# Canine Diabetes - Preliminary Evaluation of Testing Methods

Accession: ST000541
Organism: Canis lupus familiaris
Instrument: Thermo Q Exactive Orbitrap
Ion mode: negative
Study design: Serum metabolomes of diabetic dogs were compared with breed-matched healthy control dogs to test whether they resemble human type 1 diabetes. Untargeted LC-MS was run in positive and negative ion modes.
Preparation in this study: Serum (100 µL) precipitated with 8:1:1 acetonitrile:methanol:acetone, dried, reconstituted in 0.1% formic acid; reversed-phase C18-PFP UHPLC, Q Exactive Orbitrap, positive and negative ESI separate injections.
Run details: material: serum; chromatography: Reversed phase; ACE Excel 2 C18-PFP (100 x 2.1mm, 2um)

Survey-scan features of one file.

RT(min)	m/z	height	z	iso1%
7.33	128.0354	7.8e4	-	-
7.33	366.1222	4.6e4	-	-
7.35	106.0409	2.8e5	-	-
7.36	124.0517	7.2e4	-	-
7.36	161.0820	6.2e4	-	-
7.36	93.0336	4.4e4	-	-
7.38	240.9788	8.4e4	-	-
7.38	125.0245	8.1e4	-	-
7.38	212.0022	6.8e4	-	-
7.39	164.0718	1.9e5	-	-
7.39	277.0021	1.5e5	-	-
7.39	102.9490	3.8e4	-	-
7.40	211.0612	3.1e5	1	11
7.40	203.0565	5.2e4	-	-
7.42	259.0134	1.9e5	1	8
7.42	365.1353	1.5e5	-	-
7.42	230.9967	9.9e4	-	-
7.42	164.9474	9.7e4	-	-
7.42	291.0180	9.4e4	-	-
7.42	327.0009	4.5e4	-	-
7.42	241.0845	4.4e4	-	-
7.42	113.0608	4.3e4	-	-
7.43	202.0874	4.4e5	1	15
7.43	246.0770	4.3e5	-	-
7.43	190.0544	4.0e5	-	-
7.43	251.1036	2.4e5	-	-
7.43	187.0143	1.3e5	-	-
7.43	265.0305	7.0e4	-	-
7.43	115.0764	6.0e4	-	-
7.43	120.0567	4.3e4	-	-
7.43	85.0654	3.8e4	-	-
7.43	158.8467	3.8e4	-	-
7.43	224.1038	3.7e4	-	-
7.45	203.9971	2.2e5	-	-
7.45	110.0247	2.2e5	-	-
7.45	186.0772	1.1e5	-	-
7.45	189.1132	5.4e4	-	-
7.45	199.0601	4.8e4	-	-
7.45	204.9806	3.7e4	-	-
7.46	151.0401	2.1e5	-	-
7.46	172.0980	1.6e5	-	-
7.46	285.0050	4.8e4	-	-
7.47	190.9285	3.7e5	1	5
7.47	247.0281	1.9e5	1	8
7.47	230.1033	1.7e5	-	-
7.47	299.0707	1.7e5	-	-
7.47	204.0300	1.6e5	-	-
7.47	248.9604	1.3e5	-	-
7.47	197.9632	3.9e4	-	-
7.49	202.1085	4.8e5	-	-
7.49	167.0382	4.1e4	-	-
7.49	343.0672	3.7e4	-	-
7.50	164.9272	4.8e5	-	-
7.50	146.9386	2.5e5	-	-
7.50	166.9243	1.5e5	-	-
7.50	170.9444	5.8e4	-	-
7.52	227.1037	1.9e5	-	-
7.52	180.8997	7.3e4	-	-
7.52	155.0353	4.7e4	-	-
7.52	258.9148	4.6e4	-	-
7.53	242.9433	4.0e5	-	-
7.53	208.0616	3.5e5	-	-
7.53	252.9789	9.6e4	-	-
7.53	232.9147	8.2e4	-	-
7.53	310.9313	7.8e4	-	-
7.53	312.0725	7.1e4	-	-
7.53	262.0719	6.9e4	-	-
7.53	101.0606	5.1e4	-	-
7.53	244.9755	4.7e4	-	-
7.55	245.9899	2.7e5	-	-
7.55	261.0073	1.3e5	-	-
7.56	157.0506	3.2e5	-	-
7.56	172.0980	1.8e5	-	-
7.56	164.8361	1.8e5	-	-
7.56	241.0357	1.0e5	-	-
7.56	130.0662	8.9e4	-	-
7.56	170.8709	7.7e4	-	-
7.56	169.0508	7.4e4	-	-
7.56	126.8810	4.5e4	-	-
7.56	170.8333	4.3e4	-	-
7.56	128.0507	3.9e4	-	-
7.57	144.0456	3.3e5	-	-
7.57	173.0484	9.3e4	-	-
7.57	242.0428	8.0e4	-	-
7.57	286.0334	5.9e4	-	-
7.57	172.8678	5.1e4	-	-
7.57	240.0278	4.3e4	-	-
7.59	362.0915	1.4e5	-	-
7.59	187.0975	7.1e4	-	-
7.59	119.9471	7.0e4	-	-
7.59	199.0604	6.5e4	-	-
7.60	188.0929	2.4e5	-	-
7.60	311.0744	1.6e5	-	-
7.60	248.0962	1.6e5	-	-
7.60	245.1028	1.3e5	-	-
7.60	295.0916	6.3e4	-	-
7.62	170.0823	4.2e5	-	-
7.62	259.9691	4.0e5	-	-
7.62	145.0499	2.8e5	-	-
7.62	168.0668	2.0e5	-	-
